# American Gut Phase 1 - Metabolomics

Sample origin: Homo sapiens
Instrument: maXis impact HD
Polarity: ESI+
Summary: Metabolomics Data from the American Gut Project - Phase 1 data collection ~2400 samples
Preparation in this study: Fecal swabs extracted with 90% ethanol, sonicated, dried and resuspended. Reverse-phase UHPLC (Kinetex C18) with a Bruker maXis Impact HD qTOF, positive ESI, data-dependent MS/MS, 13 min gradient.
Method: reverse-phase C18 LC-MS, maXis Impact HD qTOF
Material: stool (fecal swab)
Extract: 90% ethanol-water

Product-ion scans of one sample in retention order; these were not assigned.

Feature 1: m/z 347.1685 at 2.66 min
347.1695:100 345.1483:27 327.8578:7 305.1331:8 221.0186:7 173.0402:9 155.0394:7 136.0493:7 114.0964:7 85.0303:10

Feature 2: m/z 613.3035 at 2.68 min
613.3015:100 611.2654:4 593.2882:3 519.2048:4 486.2624:3 481.2953:3 481.2674:3 445.6880:3 405.1794:4 147.1101:3

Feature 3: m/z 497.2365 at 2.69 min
497.2339:100 495.2411:97 495.1746:5

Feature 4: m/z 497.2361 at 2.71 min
497.2375:56 495.2413:100 438.2429:4 437.2355:7

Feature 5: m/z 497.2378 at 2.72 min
497.2419:17 495.2418:100 437.2354:8

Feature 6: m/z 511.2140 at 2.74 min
511.2139:28 509.2192:100 452.2163:7 452.1877:5 451.2150:9 435.0859:4 415.1662:3 398.7065:4 291.1272:4 127.0034:3

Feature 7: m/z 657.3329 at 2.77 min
657.3304:100 637.3350:4 554.7347:5 525.2906:5 511.5030:5 459.0105:5 299.0789:5 217.1125:4 213.0829:5 177.1093:5

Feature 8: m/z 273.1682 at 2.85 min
273.1642:100 271.2831:5 271.1266:6 271.0744:5 250.9684:7 230.8916:5 227.8365:6 162.9961:9 155.1461:7 149.0234:6

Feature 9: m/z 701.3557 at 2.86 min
701.3592:100 699.0343:13 679.8622:8 655.7060:10 648.1173:9 569.3074:17 480.9735:7 265.1630:9 191.0620:7 121.9895:8

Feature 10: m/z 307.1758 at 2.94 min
285.1580:17 284.9304:19 189.0988:18 188.0997:36 177.1069:43 166.0921:56 144.0723:25 133.0857:100 127.0104:55 89.0592:79

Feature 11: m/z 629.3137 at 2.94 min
629.3152:100 627.3188:45 627.2311:2 478.6746:1 415.2795:1 379.7928:2 315.6606:2 277.1066:1 199.0929:2 151.0404:2

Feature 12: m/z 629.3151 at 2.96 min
629.3161:81 627.3194:100

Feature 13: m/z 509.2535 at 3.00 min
509.2577:100 504.7106:8 501.2526:26 498.4803:8 469.0153:8 391.0670:10 374.0299:7 295.0709:9 187.0830:8 99.0433:8

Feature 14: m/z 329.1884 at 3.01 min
221.1360:10 210.1133:10 188.1029:18 177.1119:23 166.0902:26 144.0754:30 134.0895:15 133.0851:48 90.0644:8 89.0595:100

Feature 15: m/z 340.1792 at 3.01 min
340.1807:100 338.1658:2 337.6718:1 313.0390:1 302.1713:1 286.1696:1 179.1134:1 166.0906:2 122.0630:1 89.0580:2

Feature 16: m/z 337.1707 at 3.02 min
337.1717:100 315.1583:13 293.1431:7 277.0951:6 251.0832:6 188.1049:8 177.1148:12 166.0905:24 133.0849:9 89.0592:23

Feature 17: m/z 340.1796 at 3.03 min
340.1791:100 338.6739:1 338.1747:3 329.6932:1 285.8613:1 166.0912:2 144.0826:1 133.0859:1 132.0571:2 90.9165:1

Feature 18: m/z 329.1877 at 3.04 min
312.1573:12 283.1698:14 210.1199:23 188.1040:59 177.1130:37 166.0895:54 144.0766:12 133.0841:87 90.0648:21 89.0594:100

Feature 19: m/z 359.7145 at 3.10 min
351.2005:44 232.1295:22 221.1400:26 210.1157:24 188.1038:80 177.1118:26 166.0904:60 144.0764:61 133.0887:57 89.0585:100

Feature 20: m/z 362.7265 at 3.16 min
221.1392:16 199.1301:10 177.1121:38 155.0995:20 133.0850:86 124.0815:16 102.0670:22 90.0616:7 89.0595:100 80.0535:10

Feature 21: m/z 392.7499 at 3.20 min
391.1955:22 221.1410:32 199.1257:18 188.1023:20 177.1113:27 166.0882:18 144.0781:17 133.0855:94 124.0813:25 89.0593:100

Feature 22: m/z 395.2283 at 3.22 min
265.1686:12 221.1400:28 213.1107:12 188.1043:41 177.1126:30 166.0926:49 155.1019:17 144.0776:34 133.0858:78 89.0590:100

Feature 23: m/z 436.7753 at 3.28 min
435.2220:100 243.1518:18 221.1382:16 188.1022:11 177.1124:10 166.0907:13 155.0992:12 144.0775:14 133.0849:36 89.0593:59

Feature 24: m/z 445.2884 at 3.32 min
439.2537:45 428.2686:15 254.1416:22 210.1146:23 195.0929:18 177.1120:30 144.0782:19 133.0886:41 89.0590:100 87.0450:21

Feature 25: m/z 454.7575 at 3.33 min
446.7513:58 232.1287:53 219.1245:52 217.1082:52 195.0947:54 177.1158:100 175.0961:69 144.0774:51 133.0875:95 89.0570:69

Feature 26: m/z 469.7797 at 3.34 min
461.2646:67 450.2747:28 254.1467:32 232.1303:37 210.1171:46 188.1031:27 177.1130:48 166.0906:40 133.0851:79 89.0597:100

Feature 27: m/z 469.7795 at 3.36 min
461.7636:40 461.2676:100 450.2794:47 243.1607:31 210.1175:55 188.1047:27 177.1151:57 166.0901:24 133.0854:74 89.0592:81

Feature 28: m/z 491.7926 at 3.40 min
491.7912:38 483.2860:66 232.1311:59 210.1150:41 188.1031:50 177.1092:73 166.0894:100 144.0787:49 133.0867:61 89.0611:56

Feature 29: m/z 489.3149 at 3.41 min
487.7592:21 483.2706:21 483.1930:16 435.2433:15 276.1612:17 210.1212:20 188.1049:18 177.1159:36 133.0855:100 89.0597:62

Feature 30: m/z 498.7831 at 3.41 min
495.7713:50 490.2683:73 487.7902:69 276.1532:42 221.1364:54 178.1191:38 177.1123:71 133.0869:100 103.0361:80 89.0589:90

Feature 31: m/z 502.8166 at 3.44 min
232.1293:23 199.1253:50 177.1130:50 166.0927:48 155.1005:19 153.0839:17 144.0783:17 133.0858:100 103.0373:29 89.0585:92

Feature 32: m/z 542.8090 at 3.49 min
534.2979:54 283.1473:61 261.1326:62 207.0623:41 188.1040:53 177.1126:100 147.0687:74 133.0867:88 89.0584:69 87.0459:45

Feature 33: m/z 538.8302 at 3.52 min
265.1606:17 243.1496:23 221.1408:35 199.0552:18 178.1125:35 177.1134:83 164.1046:18 155.1016:15 133.0850:78 89.0595:100

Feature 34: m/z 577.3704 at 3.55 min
574.7917:25 571.8250:31 568.8588:62 232.1281:22 221.1348:31 210.1173:24 177.1106:24 133.0853:100 89.0584:96 80.0546:22

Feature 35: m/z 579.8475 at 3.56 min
579.8500:22 571.3402:22 243.1526:18 232.1268:15 221.1408:29 199.1279:20 177.1134:56 133.0855:100 89.0590:85 80.0545:14

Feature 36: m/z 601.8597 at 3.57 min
601.8616:92 599.3841:29 593.8484:40 593.3495:58 591.8671:25 221.1386:44 210.1195:29 177.1138:53 133.0869:78 89.0599:100

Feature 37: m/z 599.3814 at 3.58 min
599.3764:38 593.8494:28 593.3445:33 591.3694:18 590.8762:36 221.1382:18 177.1145:47 133.0856:84 89.0608:100 87.0462:29

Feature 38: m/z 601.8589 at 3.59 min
601.8600:100 593.3489:31 590.8740:33 298.1682:17 221.1362:21 210.1126:17 199.1264:18 177.1131:32 133.0855:79 89.0594:34

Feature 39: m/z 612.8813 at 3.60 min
612.8776:27 611.3224:60 254.1428:24 243.1565:42 221.1374:25 210.1152:32 177.1112:31 134.0892:28 133.0853:100 89.0590:92

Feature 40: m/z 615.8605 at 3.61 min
612.8884:18 540.0057:11 267.9414:12 254.1424:12 232.1318:13 210.1207:14 188.1036:31 177.1141:44 133.0869:100 89.0598:43

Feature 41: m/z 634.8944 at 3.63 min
633.3375:53 243.1622:14 221.1384:18 210.1136:16 178.1183:18 177.1124:71 166.0884:20 144.0766:25 133.0851:98 89.0602:100

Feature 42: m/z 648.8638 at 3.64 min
648.8642:100 646.8870:22 646.3984:26 645.8885:55 645.3422:13 637.3719:24 237.0718:11 177.1102:18 133.0869:19 89.0574:17

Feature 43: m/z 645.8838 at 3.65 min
645.8875:100 644.0056:23 643.9016:16 643.4088:24 637.3640:15 188.0992:17 178.1207:16 177.1153:35 133.0867:32 89.0596:52

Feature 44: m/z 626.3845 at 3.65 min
624.0334:25 623.0310:100 622.0269:8 476.9896:5 331.9566:6 247.9359:5 221.1408:5 177.1137:11 133.0868:15 89.0594:17

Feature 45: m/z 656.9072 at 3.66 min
655.3588:24 569.3034:14 276.1549:17 254.1509:20 210.1168:19 199.1172:25 177.1116:59 133.0892:58 89.0602:100 87.0450:23

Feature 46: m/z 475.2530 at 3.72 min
475.2533:100 254.1444:10 232.1286:6 221.1450:9 177.1110:5 137.0679:8 133.0873:10 89.0600:16 87.0425:5 80.0549:6

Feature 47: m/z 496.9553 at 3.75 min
215.1295:34 210.1201:22 190.9388:15 188.1079:31 177.1138:48 155.0997:21 146.0980:16 144.0740:22 133.0845:100 89.0601:69

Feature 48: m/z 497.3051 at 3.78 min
371.2256:15 309.1899:14 215.1281:100 199.1264:26 177.1127:52 133.0854:72 103.0365:16 102.0664:17 89.0595:75 87.0422:29

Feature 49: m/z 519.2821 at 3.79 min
391.2080:22 265.1682:40 221.1424:36 199.1548:21 188.1083:18 166.0893:37 155.1026:55 143.9586:24 133.0854:100 89.0581:76

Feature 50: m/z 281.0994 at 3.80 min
281.0993:100 279.1442:6 259.0537:6 258.9917:6 258.0441:7 233.0660:7 221.0736:13 211.9430:7 195.0619:22 97.0662:17

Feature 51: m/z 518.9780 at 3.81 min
221.1391:22 199.1230:27 177.1143:35 155.0969:17 146.0945:11 133.0852:100 102.0639:14 89.0588:52 87.0426:21 80.0543:38

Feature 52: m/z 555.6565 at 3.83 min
541.3188:19 523.3035:26 221.1410:17 215.1275:100 210.1175:28 188.1033:38 177.1132:34 166.0918:20 133.0880:47 89.0602:49

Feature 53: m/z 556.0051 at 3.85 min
221.1400:25 215.1294:35 210.1158:21 188.1030:17 177.1114:35 155.0999:25 146.0907:18 144.0744:26 133.0868:100 89.0599:47

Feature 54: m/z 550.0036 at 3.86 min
283.1792:18 221.1382:21 210.1182:15 199.1269:33 177.1140:100 155.1031:22 146.0952:15 133.0853:94 124.0833:24 89.0592:35

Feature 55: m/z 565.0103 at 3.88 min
221.1387:21 210.1188:14 177.1140:48 175.0972:19 133.0856:39 124.0814:19 117.0920:12 102.0684:14 89.0584:100 80.0540:15

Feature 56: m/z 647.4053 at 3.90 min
647.4050:33 644.0157:7 629.3775:23 611.3624:20 303.1797:14 259.1521:17 241.1476:13 215.1290:100 133.0886:19 89.0594:17

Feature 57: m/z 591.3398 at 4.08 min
591.3407:100 580.3387:10 414.7563:9 316.9106:11 283.0670:12 177.1104:21 155.1010:9 133.0840:15 129.1045:12 87.0447:15

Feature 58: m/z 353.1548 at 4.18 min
353.1596:100 351.2231:19 351.1781:11 335.2198:10 293.1349:29 247.9344:10 233.1207:10 211.1242:11 196.0173:9 145.1180:10

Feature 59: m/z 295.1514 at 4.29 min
261.1129:69 250.9379:57 232.9268:55 175.1089:62 171.1251:90 164.0478:67 155.1077:67 153.1299:100 137.0579:88 130.0798:69

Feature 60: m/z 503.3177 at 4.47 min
503.3232:100 501.3334:13 492.5879:13 469.7401:12 324.1865:12 259.2408:10 222.2338:11 183.1278:11 131.0854:13 121.0887:12

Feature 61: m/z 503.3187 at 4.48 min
503.3186:100 483.2911:12 388.4597:9 321.2054:9 321.1693:9 265.1547:10 193.0425:9 169.0867:13 164.1063:10 83.0495:9

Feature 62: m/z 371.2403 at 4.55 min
371.2400:100 369.2281:9 357.2871:11 339.0195:9 328.6681:9 303.2344:10 222.1488:10 211.0082:8 177.1299:10 133.0996:9

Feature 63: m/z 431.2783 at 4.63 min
431.2744:100 340.9327:13 327.0654:10 261.1741:9 237.1146:12 171.1093:9 145.0496:12 139.1162:13 131.0885:10 91.0536:11

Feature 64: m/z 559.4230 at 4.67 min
542.4025:52 541.3976:27 233.1719:29 219.1357:23 175.1298:67 157.0981:28 147.0784:23 133.0877:31 117.0921:100 93.0712:21

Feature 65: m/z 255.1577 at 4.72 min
255.1581:100 239.1479:11 230.9707:7 204.9640:10 181.0834:9 176.9597:11 150.9751:9 143.0581:8 124.0890:10 81.0730:11

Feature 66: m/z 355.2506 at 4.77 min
353.1944:78 339.2750:100 320.8841:75 247.1665:75 201.1679:97 197.1145:100 171.1408:87 161.1291:87 154.0940:97 93.0685:100

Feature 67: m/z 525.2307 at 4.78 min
525.2355:100 466.2184:13 465.2108:6 411.1463:7 405.1883:9 345.1743:6 204.1529:10 203.1429:8 185.1374:10 145.1033:17

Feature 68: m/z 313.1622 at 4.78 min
313.1630:100 311.1812:16 270.2748:7 270.0826:8 189.1640:8 166.1283:8 165.0972:8 129.0702:6 119.0470:7 115.0940:9

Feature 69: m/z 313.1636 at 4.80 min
313.1612:100 311.1805:9 295.3117:6 293.2144:7 276.9102:9 209.0994:8 157.0905:7 134.1067:9 123.1169:6 91.0556:10

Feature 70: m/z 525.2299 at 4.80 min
525.2344:100 487.2775:10 405.1800:10 345.1665:18 203.1436:20 175.1560:11 145.1064:26 141.0742:9 131.0886:9 95.0873:11

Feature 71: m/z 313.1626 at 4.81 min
313.1605:100 295.2093:8 293.2122:7 238.1222:7 237.1096:16 203.1116:7 189.1277:7 179.1068:8 142.9302:7 95.0498:9

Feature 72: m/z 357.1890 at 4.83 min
357.1895:100 355.2480:23 327.0362:9 313.1642:5 279.2357:6 268.0854:9 193.0956:9 160.9124:5 107.0894:6 95.0872:5

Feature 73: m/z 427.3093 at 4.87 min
410.2788:5 409.2793:16 172.1413:14 171.1387:100

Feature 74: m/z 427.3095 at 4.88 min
409.2800:16 172.1419:10 171.1384:100 133.0856:3

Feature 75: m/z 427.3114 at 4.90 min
409.2813:14 172.1423:10 171.1392:100

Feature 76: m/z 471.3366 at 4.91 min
471.3386:4 454.3102:5 453.3062:21 172.1418:13 171.1387:100 133.0852:4 89.0593:5

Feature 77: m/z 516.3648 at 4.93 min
514.3582:22 498.3358:6 497.3325:16 172.1426:10 171.1381:100 133.0872:4 89.0595:5

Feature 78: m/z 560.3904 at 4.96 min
558.3852:37 542.3627:7 541.3572:17 172.1410:9 171.1383:100 133.0852:6 89.0603:5

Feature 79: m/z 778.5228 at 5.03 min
778.5181:55 761.4995:8 392.2797:5 391.2854:20 373.2756:14 355.2612:26 309.2563:11 172.1381:5 171.1376:100 133.0857:6

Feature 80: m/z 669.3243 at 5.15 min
563.2965:7 501.2591:7 489.2221:7 358.1548:39 357.1496:100 356.9373:13 343.1366:17 249.1877:7 189.1127:7 133.0854:7

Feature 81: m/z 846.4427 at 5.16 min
437.1942:50 433.2451:20 432.2346:32 416.2124:22 415.2117:100 281.1428:19 136.0857:14 135.0819:35 120.0888:12 119.0847:100

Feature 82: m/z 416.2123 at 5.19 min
414.2112:13 413.2081:8 391.1534:14 357.1526:17 281.1385:8 147.0647:7 135.0794:11 134.8334:9 120.0932:10 119.0858:100

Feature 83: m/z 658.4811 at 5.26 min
595.3159:9 595.2363:12 536.6379:12 233.1703:23 219.1731:9 214.1015:9 175.1342:56 173.1368:10 131.0898:10 117.0895:100

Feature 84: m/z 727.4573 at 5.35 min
725.3455:11 693.4899:5 487.2483:4 433.2918:15 418.3180:4 417.2921:4 416.2863:26 415.2821:100 413.2625:4 323.2568:7

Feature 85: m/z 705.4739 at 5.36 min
375.2891:12 373.2744:11 358.2859:37 357.2794:100 357.1396:9 355.2606:18 339.2708:16 321.2553:8 261.1834:7 215.1781:12

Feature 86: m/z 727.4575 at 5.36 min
725.3454:7 723.4267:7 486.2624:6 433.2913:8 416.2865:20 415.2806:100 413.2633:39 358.2842:7 357.2776:7 323.2579:6

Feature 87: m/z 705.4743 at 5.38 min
374.2783:17 373.2728:73 371.1612:11 358.2806:27 357.2801:100 357.1446:14 355.2623:62 337.2490:18 286.1882:9 285.1853:12

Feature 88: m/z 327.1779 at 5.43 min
327.1776:100 256.2462:6 199.0376:6 196.0561:6 149.1325:7 119.0758:6 109.0623:6 107.0840:9 99.1190:9 93.0674:6

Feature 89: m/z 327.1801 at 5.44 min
327.1772:100 322.1056:10 298.1312:12 289.1362:11 201.0193:9 191.9798:9 177.1182:11 149.1399:9 135.0244:8 113.0966:12

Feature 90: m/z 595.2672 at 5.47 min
595.2738:100 477.2491:9 407.4851:10 389.1748:8 355.1819:10 283.1618:8 267.9536:8 177.0352:12 129.0908:8 116.0636:8

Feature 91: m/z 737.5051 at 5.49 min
737.5089:100 734.4830:6 729.7402:6 657.3157:7 627.4053:6 608.9114:7 561.3387:6 499.2469:9 237.1641:7 187.1376:7

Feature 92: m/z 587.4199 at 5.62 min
587.4202:15 569.3869:13 200.1726:14 199.1695:100 177.1116:4 133.0851:5 89.0596:7

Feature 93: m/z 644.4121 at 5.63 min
644.4200:25 508.2908:7 371.1665:10 330.1815:7 286.2196:9 200.1731:15 199.1701:100 185.1371:11 147.0641:8 103.0364:11

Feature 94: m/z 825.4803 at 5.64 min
825.4823:100 823.5444:14 823.4880:12 822.5134:14 821.3599:11 765.3286:14 589.3256:9 248.0412:10 199.1686:10 182.1042:9

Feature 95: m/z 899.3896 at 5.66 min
899.3940:100 897.4201:21 839.3429:12 777.3828:20 659.3439:12 657.3385:10 537.2890:10 277.1978:12 167.0845:10 145.1045:12

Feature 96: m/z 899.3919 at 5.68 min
899.3962:100 897.4180:33 839.3403:24 818.3794:14 627.8621:12 451.2552:12 362.2619:12 338.2177:15 291.1552:13 131.0827:13

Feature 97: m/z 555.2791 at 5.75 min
555.2775:100 553.3307:12 553.2826:12 475.4905:9 467.3237:9 319.1482:10 280.0525:11 200.9830:9 171.0153:9 159.1190:13

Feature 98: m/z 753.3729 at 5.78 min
753.3634:100 695.3252:25 694.3608:11 693.3389:19 573.3046:28 455.2446:14 393.2452:14 313.2171:15 197.1369:13 135.1168:12

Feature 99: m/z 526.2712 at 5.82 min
526.2746:100 524.2934:24 523.2919:30 466.2519:25 465.2461:86 405.2274:51 345.2047:21 203.1783:27 159.1181:17 147.1154:16

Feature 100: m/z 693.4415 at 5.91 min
693.4403:100 691.7681:10 691.4554:21 690.4468:11 637.3327:13 457.2726:10 397.2405:12 189.1651:15 187.1470:13 117.0701:11
